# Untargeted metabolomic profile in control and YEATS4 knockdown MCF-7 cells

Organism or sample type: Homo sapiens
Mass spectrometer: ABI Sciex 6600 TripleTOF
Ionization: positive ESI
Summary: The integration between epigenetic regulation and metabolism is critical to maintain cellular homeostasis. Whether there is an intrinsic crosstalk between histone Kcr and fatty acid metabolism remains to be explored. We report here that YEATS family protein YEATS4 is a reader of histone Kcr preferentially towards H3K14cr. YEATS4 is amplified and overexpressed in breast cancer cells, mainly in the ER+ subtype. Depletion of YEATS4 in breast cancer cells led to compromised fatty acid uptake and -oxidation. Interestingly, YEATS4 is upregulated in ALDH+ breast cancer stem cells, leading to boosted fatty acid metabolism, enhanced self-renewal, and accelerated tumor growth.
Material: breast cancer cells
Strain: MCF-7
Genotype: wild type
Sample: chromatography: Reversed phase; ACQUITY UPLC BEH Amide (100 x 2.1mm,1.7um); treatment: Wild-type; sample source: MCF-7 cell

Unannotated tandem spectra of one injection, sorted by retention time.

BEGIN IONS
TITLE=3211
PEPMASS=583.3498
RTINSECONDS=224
341.3177 100
155.0153 95
267.2835 20
421.2877 19
317.0800 16
429.3362 13
565.3378 8
97.1016 6
98.9844 5
109.1049 5
411.3206 5
83.0884 3
95.0930 3
111.1208 3
123.1200 3
125.1351 3
137.1378 3
141.1695 3
156.9284 3
243.0364 3
259.9295 3
433.0336 3
463.0143 3
END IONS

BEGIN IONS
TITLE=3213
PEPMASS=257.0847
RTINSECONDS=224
98.9788 100
185.0318 31
153.0513 24
112.9266 16
154.9366 16
156.9566 16
224.1702 16
224.9663 16
226.1884 16
239.0370 16
54.9884 8
60.9573 8
93.9753 8
120.0610 8
130.9423 8
137.0259 8
155.0660 8
172.1058 8
196.9595 8
198.1131 8
209.1745 8
214.9724 8
223.1256 8
223.7475 8
224.0061 8
225.8863 8
226.9669 8
228.0204 8
END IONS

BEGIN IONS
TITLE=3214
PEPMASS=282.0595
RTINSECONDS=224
150.9720 100
98.9760 61
168.9821 37
43.0184 24
83.0013 24
154.0544 24
223.9745 24
241.0118 24
46.0662 12
52.9494 12
57.0181 12
87.0428 12
95.0999 12
99.0837 12
106.1293 12
112.9206 12
118.0629 12
122.9766 12
124.0887 12
136.0668 12
136.8894 12
149.9722 12
152.0446 12
161.8090 12
226.1271 12
236.0522 12
239.0522 12
243.7248 12
END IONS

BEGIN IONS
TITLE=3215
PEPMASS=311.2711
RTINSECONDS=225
69.0714 100
67.0563 72
81.0741 58
93.0728 58
95.0875 58
55.0551 43
98.9746 43
107.0914 43
121.1058 43
57.0722 29
83.0909 29
96.0561 29
97.0643 29
135.1193 29
139.1182 29
179.1323 29
182.9862 29
41.0198 14
109.1137 14
111.0867 14
125.0424 14
128.0429 14
131.0066 14
138.0626 14
140.1095 14
141.1261 14
142.9955 14
149.1129 14
END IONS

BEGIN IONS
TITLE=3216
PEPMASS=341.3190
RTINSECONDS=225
57.0690 100
69.0725 100
71.0878 100
85.1040 100
196.9497 100
214.9621 100
241.0009 100
259.0082 100
341.3228 100
46.0672 50
59.0641 50
67.0563 50
81.9967 50
95.0725 50
97.1058 50
99.1201 50
112.0263 50
121.1104 50
135.0589 50
138.9955 50
154.0457 50
168.9730 50
178.9462 50
204.0436 50
211.9541 50
222.0437 50
222.9850 50
224.2060 50
END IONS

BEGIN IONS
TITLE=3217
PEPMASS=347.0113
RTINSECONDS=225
184.9496 100
256.9766 98
156.9495 24
211.9602 24
214.9683 24
238.9697 24
244.9704 16
347.0143 16
71.9805 8
112.0233 8
140.9325 8
154.9383 8
175.9471 8
196.9517 8
198.9666 8
200.0186 8
202.9570 8
212.9517 8
215.2239 8
216.9530 8
223.9872 8
226.9182 8
230.9669 8
264.9290 8
265.9754 8
272.1488 8
274.9776 8
286.9295 8
END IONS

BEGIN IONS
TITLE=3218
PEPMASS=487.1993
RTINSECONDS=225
112.0546 100
244.1045 9
END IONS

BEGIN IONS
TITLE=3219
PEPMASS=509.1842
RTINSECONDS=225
266.0878 100
112.0546 74
134.0384 18
244.1045 11
377.1160 7
68.0253 4
86.0205 4
95.9969 4
130.0144 4
188.0954 4
203.2174 4
267.1250 4
267.9962 4
297.1070 4
314.6821 4
358.9138 4
384.9536 4
388.9594 4
391.0242 4
399.6867 4
410.0361 4
448.9759 4
492.1167 4
496.5381 4
340.9802 3
376.9659 3
386.2036 3
389.9356 3
END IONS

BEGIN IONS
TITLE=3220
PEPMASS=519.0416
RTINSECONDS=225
368.9865 100
459.0161 100
398.9846 60
266.0878 40
387.0050 40
414.9770 40
417.9453 40
429.0130 40
70.8983 20
159.0694 20
274.7400 20
284.9523 20
298.8950 20
309.0410 20
338.9797 20
342.9631 20
344.3909 20
353.3418 20
377.8833 20
378.0418 20
415.9796 20
449.0771 20
458.8174 20
459.2329 20
471.7615 20
474.9904 20
356.3226 17
356.9729 17
END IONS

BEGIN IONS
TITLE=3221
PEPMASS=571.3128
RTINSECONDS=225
311.2710 100
155.0188 8
385.2900 8
386.3058 8
450.9941 8
459.0041 8
81.0729 4
172.9956 4
211.1446 4
219.2235 4
231.1891 4
238.8914 4
251.0478 4
261.0387 4
275.0056 4
286.8343 4
303.9015 4
310.3047 4
312.2785 4
315.3332 4
344.0571 4
345.3879 4
363.7062 4
394.3913 4
404.0620 4
428.9985 4
441.9461 4
450.4660 4
END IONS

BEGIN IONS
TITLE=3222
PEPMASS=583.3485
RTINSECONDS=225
341.3228 100
155.0188 97
421.2848 25
317.0725 16
565.3378 16
267.2812 12
311.2809 12
71.0866 8
81.0703 8
95.0848 8
109.1078 8
111.1178 8
243.0342 8
411.3263 8
429.3507 8
97.9149 4
98.9662 4
115.0044 4
123.1247 4
125.1383 4
145.0514 4
193.1967 4
206.7648 4
299.0602 4
314.3432 4
339.2929 4
340.2540 4
369.8941 4
END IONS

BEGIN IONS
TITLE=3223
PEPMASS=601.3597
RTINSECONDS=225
341.3203 100
155.0188 17
421.2877 10
317.0750 8
429.3420 5
267.2743 4
335.0941 4
342.3232 4
565.3345 4
339.3110 3
601.3646 3
END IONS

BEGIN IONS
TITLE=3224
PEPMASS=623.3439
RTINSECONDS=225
623.3392 100
341.3228 35
283.0316 21
443.2707 21
342.3180 14
363.2882 14
399.3496 14
59.0349 7
169.9810 7
185.8489 7
203.0271 7
218.8699 7
241.9487 7
251.7743 7
265.8173 7
271.2523 7
299.8263 7
303.8549 7
319.1605 7
370.8840 7
378.9386 7
381.3060 7
390.8519 7
395.7461 7
429.3100 7
461.2771 7
502.9849 7
534.4677 7
END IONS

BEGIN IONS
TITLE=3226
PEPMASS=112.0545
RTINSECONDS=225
95.0272 100
94.0434 43
43.0313 20
68.0172 20
112.0531 20
67.0321 16
42.0341 12
52.0188 12
69.0445 12
70.0407 12
71.0262 8
40.0232 4
53.0138 4
83.0564 4
84.0661 4
85.0431 4
43.9143 3
45.9166 3
49.9954 3
51.0152 3
53.9976 3
60.9408 3
71.9495 3
75.9444 3
79.0609 3
82.0451 3
86.0139 3
94.8999 3
END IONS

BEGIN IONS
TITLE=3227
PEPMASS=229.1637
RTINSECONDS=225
86.0974 100
116.0740 96
70.0665 92
183.1022 22
146.9226 18
95.0300 9
98.9774 9
102.9310 9
41.0423 4
44.0523 4
53.0159 4
56.9661 4
69.0784 4
74.9374 4
84.0841 4
100.9982 4
110.9860 4
118.0644 4
138.9624 4
163.8713 4
167.0693 4
169.0917 4
211.1548 4
142.0693 4
143.0728 4
146.0602 4
153.1452 4
156.0932 4
END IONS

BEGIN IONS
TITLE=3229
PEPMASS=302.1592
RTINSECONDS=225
59.0619 100
112.0546 82
70.0665 15
42.0359 7
85.0340 5
95.0259 4
188.0819 2
260.9683 2
END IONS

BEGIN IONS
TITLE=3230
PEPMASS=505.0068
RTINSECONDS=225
444.9885 100
354.9471 65
384.9618 45
372.9601 26
59.0619 13
312.9370 13
326.9377 13
402.9779 13
414.9741 13
426.9400 13
462.9962 13
147.0674 6
173.9470 6
179.7969 6
188.9830 6
203.2174 6
219.1507 6
222.1652 6
225.9919 6
230.0387 6
235.7500 6
250.2980 6
254.9575 6
306.2063 6
311.2512 6
315.1335 6
316.0398 6
321.6559 6
END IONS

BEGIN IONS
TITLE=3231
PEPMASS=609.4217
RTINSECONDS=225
300.2060 100
429.1906 44
609.4179 38
70.0677 23
197.1312 15
310.2329 15
354.9471 15
413.2867 15
169.1356 8
183.8636 8
194.9941 8
199.1728 8
203.9934 8
205.2076 8
254.8857 8
283.8833 8
316.6947 8
318.3149 8
323.7438 8
329.1293 8
330.8986 8
339.1945 8
342.0970 8
412.0078 8
415.8735 8
416.8083 8
417.7672 8
420.3766 8
END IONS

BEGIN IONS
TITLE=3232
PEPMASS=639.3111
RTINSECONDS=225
639.3068 100
459.2390 7
53.0333 5
85.9253 5
173.8580 5
349.8370 5
460.1399 5
549.0334 5
549.2739 5
579.0095 5
609.4318 5
141.9370 2
155.0153 2
163.1435 2
168.0826 2
184.0771 2
184.1859 2
228.2730 2
231.7728 2
243.8806 2
245.2586 2
246.8657 2
248.2079 2
256.0830 2
313.1831 2
316.1248 2
316.8323 2
348.9255 2
END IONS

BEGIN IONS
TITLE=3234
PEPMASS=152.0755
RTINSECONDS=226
107.0798 100
106.0685 55
134.0644 32
152.0792 32
135.0376 24
51.9803 16
79.0571 16
110.0375 16
43.0304 8
77.0408 8
80.0486 8
81.0577 8
92.0520 8
101.9070 8
117.0313 8
118.1255 8
133.0218 8
41.0657 7
44.9787 7
48.9221 7
53.9728 7
56.0523 7
58.0649 7
59.0079 7
107.9570 7
108.9258 7
111.0319 7
113.0012 7
END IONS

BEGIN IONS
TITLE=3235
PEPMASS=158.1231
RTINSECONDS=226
158.1225 100
102.0574 90
86.0987 42
58.0682 37
98.9774 28
84.0829 17
98.1013 17
44.0495 13
112.1156 13
41.0387 9
56.0502 9
67.0540 9
70.0712 9
71.0759 9
72.0842 9
85.0884 9
107.0725 9
41.9421 4
43.0479 4
46.0310 4
54.9863 4
57.0361 4
57.9333 4
69.0737 4
71.9471 4
74.0640 4
82.0667 4
95.0807 4
END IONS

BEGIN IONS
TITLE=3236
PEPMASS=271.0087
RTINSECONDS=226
128.9909 100
152.0757 44
100.9925 39
56.9672 21
134.0644 13
98.9788 12
198.9884 12
176.0944 10
149.0768 7
150.0582 7
158.1261 7
219.0800 7
97.9969 5
123.0576 5
143.0425 5
163.0969 5
170.0213 5
175.0962 5
220.0921 5
68.0508 2
94.0693 2
110.9801 2
112.1290 2
117.0283 2
130.9857 2
138.9657 2
139.9781 2
140.0846 2
END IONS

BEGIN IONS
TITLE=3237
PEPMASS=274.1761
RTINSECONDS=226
85.0314 100
71.0534 18
128.9909 18
144.1068 18
43.0552 12
60.0826 12
72.0842 12
100.9968 12
113.0565 12
145.0497 12
152.8931 12
171.0528 12
274.1789 12
44.0383 6
59.0468 6
98.9578 6
105.0189 6
105.8848 6
110.9845 6
122.0308 6
130.8522 6
131.0710 6
136.0291 6
140.9842 6
146.9294 6
150.0582 6
154.9365 6
162.1237 6
END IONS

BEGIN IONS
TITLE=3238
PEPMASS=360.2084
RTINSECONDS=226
256.9766 100
184.9476 75
214.9662 75
228.9997 75
238.9675 75
70.0677 50
159.1421 50
210.9813 50
213.1322 50
274.9916 50
301.0272 50
63.0208 25
72.0842 25
111.1208 25
112.9280 25
116.0513 25
126.0391 25
130.9905 25
156.9319 25
171.9657 25
194.0376 25
200.9518 25
202.9570 25
209.0749 25
221.9683 25
237.9843 25
239.9918 25
240.9834 25
END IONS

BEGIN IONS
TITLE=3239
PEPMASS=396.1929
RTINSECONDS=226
120.0856 100
214.9642 40
295.2012 40
60.0543 20
73.0768 20
97.0629 20
103.0679 20
112.0442 20
136.9124 20
141.0026 20
142.9686 20
184.9572 20
191.9934 20
216.0721 20
249.1431 20
256.9698 20
269.9738 20
270.9769 20
282.9843 20
334.2072 20
340.1140 20
341.1359 20
396.1879 20
239.0892 17
242.0230 17
242.2155 17
243.1525 17
244.1814 17
END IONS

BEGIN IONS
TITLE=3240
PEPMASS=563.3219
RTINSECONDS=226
458.2456 100
466.9661 100
40.0374 50
67.0528 50
73.0564 50
121.0068 50
155.0205 50
213.1835 50
231.9975 50
245.1178 50
254.8453 50
265.7738 50
272.9678 50
282.1008 50
329.9814 50
346.6636 50
346.8992 50
351.2526 50
375.2271 50
396.2075 50
442.9896 50
460.5409 50
487.4762 50
502.9786 50
515.7192 50
521.2811 50
341.9982 43
342.3908 43
END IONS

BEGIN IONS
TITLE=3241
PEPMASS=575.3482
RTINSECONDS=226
167.1402 100
369.2700 100
140.8975 50
190.9549 50
275.1711 50
314.8741 50
339.3110 50
345.2025 50
350.7997 50
373.1773 50
392.0615 50
398.9284 50
418.0459 50
444.2447 50
454.9573 50
460.5530 50
472.1492 50
362.8812 43
364.0118 43
366.3860 43
368.2391 43
422.4134 43
422.5174 43
423.3960 43
424.3103 43
425.3618 43
429.2459 43
429.9567 43
END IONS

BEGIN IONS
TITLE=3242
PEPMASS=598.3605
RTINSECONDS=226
339.3084 100
155.0153 23
317.0800 17
563.3214 17
265.2745 11
419.2824 11
427.3205 11
67.0367 6
95.0300 6
208.1939 6
247.2523 6
264.7095 6
284.0847 6
289.9201 6
294.3470 6
330.9753 6
338.2918 6
365.4021 6
372.7050 6
409.3051 6
466.0008 6
475.9772 6
483.7042 6
538.0052 6
538.1780 6
538.3345 6
575.4540 6
581.3046 6
END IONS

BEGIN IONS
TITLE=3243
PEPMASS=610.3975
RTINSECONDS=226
184.0771 100
355.0795 85
281.0725 34
221.0961 23
265.2539 23
339.3032 23
538.0150 23
46.0462 11
73.0491 11
181.0636 11
197.1351 11
266.9803 11
283.0694 11
300.2084 11
301.2052 11
311.2214 11
341.8345 11
381.2730 11
401.1434 11
415.0457 11
419.2680 11
432.1917 11
472.7052 11
489.0786 11
490.9669 11
563.3180 11
577.1511 11
581.3317 11
END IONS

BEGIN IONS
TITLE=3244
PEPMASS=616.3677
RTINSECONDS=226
339.3032 100
563.3214 12
581.3384 9
155.0100 7
265.2677 7
317.0725 7
427.3235 7
335.1019 5
83.9386 2
87.0493 2
119.0652 2
149.1970 2
151.1258 2
184.0943 2
261.0455 2
281.0631 2
288.7320 2
307.1539 2
323.1599 2
333.9452 2
341.9800 2
344.8344 2
348.8651 2
355.1007 2
355.2675 2
364.7818 2
371.1222 2
372.2955 2
END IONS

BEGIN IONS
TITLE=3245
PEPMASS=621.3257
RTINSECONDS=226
339.2980 100
441.2609 100
265.0205 50
563.3280 50
581.3181 50
131.0774 25
197.9292 25
268.0399 25
283.0268 25
291.9816 25
294.9887 25
303.9064 25
314.7220 25
333.8964 25
343.2729 25
359.0390 25
361.2874 25
419.2852 25
423.9543 25
459.2600 25
496.9766 25
498.0925 25
500.9445 25
531.0066 25
542.9485 25
546.0081 25
553.9708 25
558.9503 25
END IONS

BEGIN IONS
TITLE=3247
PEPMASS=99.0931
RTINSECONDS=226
71.9542 100
54.9863 88
56.9661 52
82.0680 15
41.0270 10
42.0359 10
43.0211 10
55.9597 10
52.9842 5
54.0369 5
80.9767 5
51.9681 4
58.0564 4
67.0448 4
71.0653 4
74.8875 4
77.0211 4
79.0721 4
79.9292 4
87.0939 4
89.9099 4
END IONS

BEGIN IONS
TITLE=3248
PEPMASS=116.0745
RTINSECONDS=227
74.9301 100
70.0665 36
42.0359 24
54.9831 12
56.9661 12
71.0629 12
71.9590 12
98.9676 12
41.0396 10
41.9103 10
43.0184 10
44.0607 10
47.9480 10
49.9368 10
52.9995 10
58.0649 10
58.9615 10
65.0733 10
66.0531 10
68.0520 10
69.0503 10
73.9770 10
76.1025 10
78.0656 10
82.0654 10
83.9308 10
89.0193 10
99.0949 10
END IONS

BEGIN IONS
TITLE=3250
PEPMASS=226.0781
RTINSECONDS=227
102.9709 100
107.0477 75
111.0082 75
102.0119 50
110.0773 50
125.0266 50
183.0755 50
58.9788 25
70.0689 25
79.0608 25
83.0025 25
84.0042 25
96.0658 25
97.0684 25
101.0109 25
105.0333 25
106.0424 25
108.0446 25
109.9167 25
112.0159 25
120.0640 25
123.0825 25
124.0558 25
133.0623 25
152.0792 25
154.0666 25
155.0660 25
155.9054 25
END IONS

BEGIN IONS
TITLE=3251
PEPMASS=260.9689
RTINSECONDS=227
98.9774 100
99.9866 30
141.0443 30
86.0635 15
95.0848 15
97.0822 15
101.9311 15
102.9709 15
111.0808 15
120.0563 15
163.0735 15
181.0957 15
187.2155 15
246.0846 15
167.9824 13
170.8855 13
177.0243 13
177.9192 13
180.1796 13
181.9970 13
182.8626 13
184.2220 13
186.9829 13
188.2361 13
188.9656 13
196.8668 13
199.7960 13
202.0191 13
END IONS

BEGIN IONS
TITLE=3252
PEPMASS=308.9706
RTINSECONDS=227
59.0619 100
42.0350 40
170.0653 40
85.0327 20
93.9072 20
117.0982 20
122.0541 20
131.0018 20
136.0094 20
160.9502 20
201.0175 20
216.0142 20
219.0882 20
236.9448 20
274.1393 20
292.2001 20
307.3139 20
51.0312 17
54.0379 17
60.9924 17
201.2488 17
202.9630 17
203.1172 17
205.0164 17
205.1794 17
206.0923 17
208.1472 17
209.9333 17
END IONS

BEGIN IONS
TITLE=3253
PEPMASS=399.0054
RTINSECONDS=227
338.9771 100
316.9948 80
226.9605 70
244.9725 56
256.9720 56
266.9619 56
101.0631 42
198.9665 42
308.9668 42
340.9230 42
184.9514 28
236.9469 28
278.9630 28
336.9696 28
356.9887 28
150.0238 14
156.9565 14
183.1535 14
195.8566 14
213.1280 14
214.9600 14
220.9393 14
222.9367 14
231.9140 14
238.0081 14
238.9544 14
244.8362 14
250.1023 14
END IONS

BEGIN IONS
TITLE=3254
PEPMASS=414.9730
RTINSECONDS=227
256.9765 100
325.0169 100
244.9770 67
262.9836 67
270.9306 67
284.7245 67
316.9998 67
134.9282 33
154.1189 33
161.1660 33
206.7991 33
208.0580 33
208.1959 33
226.9584 33
252.9731 33
264.9633 33
266.9619 33
280.1003 33
282.9062 33
286.9961 33
307.1464 33
308.9594 33
325.3210 33
332.0064 33
338.9848 33
342.9292 33
356.0043 33
356.8984 33
END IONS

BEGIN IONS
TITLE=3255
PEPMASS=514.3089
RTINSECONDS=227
268.1733 100
514.3063 75
155.0800 50
240.1834 50
339.2540 50
367.2526 50
414.9597 50
68.9651 25
86.1013 25
113.1267 25
144.8957 25
145.8649 25
245.0737 25
368.9864 25
385.8750 25
388.0451 25
388.8622 25
395.8075 25
423.9600 25
428.9634 25
387.2289 21
389.9993 21
390.2658 21
390.6740 21
391.0047 21
391.1548 21
394.2293 21
397.3720 21
END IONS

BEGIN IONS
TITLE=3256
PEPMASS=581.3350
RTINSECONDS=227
339.3006 100
155.0152 54
265.2585 48
427.3234 24
317.0774 14
563.3012 14
95.0889 9
97.1044 9
247.2567 9
419.2679 9
81.0754 5
109.1048 5
111.0793 5
120.9558 5
125.0989 5
129.1313 5
135.1258 5
165.1674 5
202.1129 5
241.9355 5
299.0504 5
341.9904 5
381.8934 5
409.3192 5
461.0356 5
472.4148 5
474.9872 5
500.4727 5
END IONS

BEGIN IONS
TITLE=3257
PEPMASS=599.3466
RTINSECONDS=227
339.3006 100
155.0135 13
340.3031 13
563.3312 13
176.1596 7
261.0545 7
265.2676 7
317.0799 7
419.2794 7
427.3117 7
67.0505 3
69.0702 3
109.0359 3
182.2038 3
191.1452 3
247.2434 3
263.2503 3
335.0838 3
338.2633 3
358.4107 3
410.4174 3
420.2671 3
425.9532 3
430.9654 3
438.6903 3
461.0114 3
480.0329 3
537.9496 3
END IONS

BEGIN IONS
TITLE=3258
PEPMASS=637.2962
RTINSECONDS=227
339.2980 100
457.2142 46
435.2355 35
316.2421 23
322.1602 23
475.2200 23
520.3444 23
53.9893 12
169.1246 12
184.0771 12
203.1312 12
229.1422 12
252.1668 12
261.0454 12
265.2585 12
294.1083 12
304.1416 12
378.3806 12
407.2604 12
477.2933 12
479.3127 12
501.6933 12
530.3072 12
548.3552 12
576.9382 12
581.2536 12
581.3857 12
389.3890 10
END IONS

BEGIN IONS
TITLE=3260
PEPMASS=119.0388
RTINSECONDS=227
59.0500 100
58.0681 50
40.0303 43
41.0459 43
42.9741 43
47.9548 43
50.0392 43
51.0413 43
52.0320 43
53.8954 43
58.8989 43
61.0121 43
68.9978 43
71.0747 43
73.0708 43
73.8851 43
74.0991 43
88.9345 43
91.0878 43
92.8818 43
93.9998 43
94.9902 43
99.0627 43
99.8925 43
100.9106 43
101.8601 43
103.0522 43
105.1399 43
END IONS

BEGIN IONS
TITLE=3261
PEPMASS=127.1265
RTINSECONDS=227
43.0303 100
85.0780 91
68.0543 39
41.0396 20
59.0511 20
81.0450 20
42.9097 10
69.0468 10
96.8705 10
110.0758 10
42.0232 8
44.0373 8
45.9700 8
47.0096 8
48.0658 8
50.0084 8
60.0576 8
67.0160 8
79.0471 8
82.0680 8
86.9405 8
88.9132 8
89.0405 8
92.0277 8
95.8661 8
96.0740 8
97.0518 8
98.0303 8
END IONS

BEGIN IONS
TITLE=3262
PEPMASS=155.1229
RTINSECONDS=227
85.0521 100
96.0575 100
42.0359 50
69.9607 50
82.0680 50
83.0486 50
86.0974 50
92.0601 50
95.0615 50
113.0475 50
118.0613 50
119.0774 50
120.0810 50
40.0099 43
41.0387 43
43.0165 43
44.0504 43
45.0428 43
51.9611 43
54.9811 43
55.9366 43
97.1238 43
106.0526 43
109.0887 43
110.0463 43
112.0754 43
115.9665 43
116.8429 43
END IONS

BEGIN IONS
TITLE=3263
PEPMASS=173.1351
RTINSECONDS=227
86.0987 100
69.0702 65
42.0341 37
59.0608 18
127.1269 17
44.0495 16
41.0396 16
73.0659 6
45.0333 4
56.0512 4
58.0660 2
71.0617 2
115.0753 2
118.0659 2
END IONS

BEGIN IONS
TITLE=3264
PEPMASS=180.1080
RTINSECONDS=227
86.0987 100
56.9661 61
45.0371 30
89.0379 30
94.0679 30
108.0870 30
119.0744 30
121.0918 30
134.1035 30
137.1180 30
180.1098 30
59.0662 15
69.0772 15
77.0445 15
91.0556 15
97.9941 15
105.0794 15
107.0652 15
110.1024 15
120.0779 15
127.1301 15
136.0816 15
162.0933 15
163.1273 15
173.1231 15
43.0322 13
46.0720 13
50.9710 13
END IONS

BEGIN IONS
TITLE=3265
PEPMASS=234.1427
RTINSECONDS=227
111.0452 100
155.0730 80
45.0343 60
83.0538 60
146.0840 60
150.1322 60
191.1608 60
55.0530 40
72.0460 40
101.0660 40
123.0592 40
127.0794 40
148.1140 40
159.1030 40
173.0972 40
198.1111 40
63.9131 20
95.0629 20
98.0233 20
99.0403 20
100.0850 20
101.9779 20
102.9752 20
109.8504 20
113.0640 20
129.0627 20
134.0677 20
138.0923 20
END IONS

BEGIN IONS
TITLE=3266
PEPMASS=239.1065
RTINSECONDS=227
98.9760 100
71.9506 6
106.0671 6
152.0775 6
157.0199 6
191.1627 6
54.9894 3
65.0087 3
71.0416 3
84.0480 3
88.8788 3
93.0701 3
94.9382 3
96.9978 3
128.0254 3
134.0709 3
137.1114 3
137.9949 3
148.0507 3
149.0390 3
165.0807 3
173.0769 3
194.2001 3
205.1190 3
221.0334 3
222.1379 3
154.9348 2
155.0380 2
END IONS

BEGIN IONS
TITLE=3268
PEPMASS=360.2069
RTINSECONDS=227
256.9720 100
214.9621 99
70.0665 82
184.9476 82
213.1301 82
229.0018 66
98.9760 33
120.0887 33
196.9496 33
202.9750 33
210.9955 33
217.1372 33
59.0619 16
73.0768 16
115.0828 16
116.0770 16
136.0521 16
182.9824 16
192.8335 16
212.9762 16
222.9871 16
227.7954 16
232.9832 16
238.9739 16
239.9722 16
245.1244 16
246.9761 16
258.9787 16
END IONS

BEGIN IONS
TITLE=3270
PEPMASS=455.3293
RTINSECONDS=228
214.9641 100
134.0498 52
294.2987 52
191.0695 34
256.9788 34
265.2676 34
286.9889 34
41.0405 17
70.0289 17
74.0241 17
83.0832 17
117.1484 17
121.1026 17
135.1177 17
173.0288 17
208.1736 17
236.9404 17
284.8976 17
289.0616 17
308.9693 17
322.2863 17
333.2213 17
356.0122 17
362.7874 17
383.0752 17
414.9597 17
428.8412 17
62.0129 15
END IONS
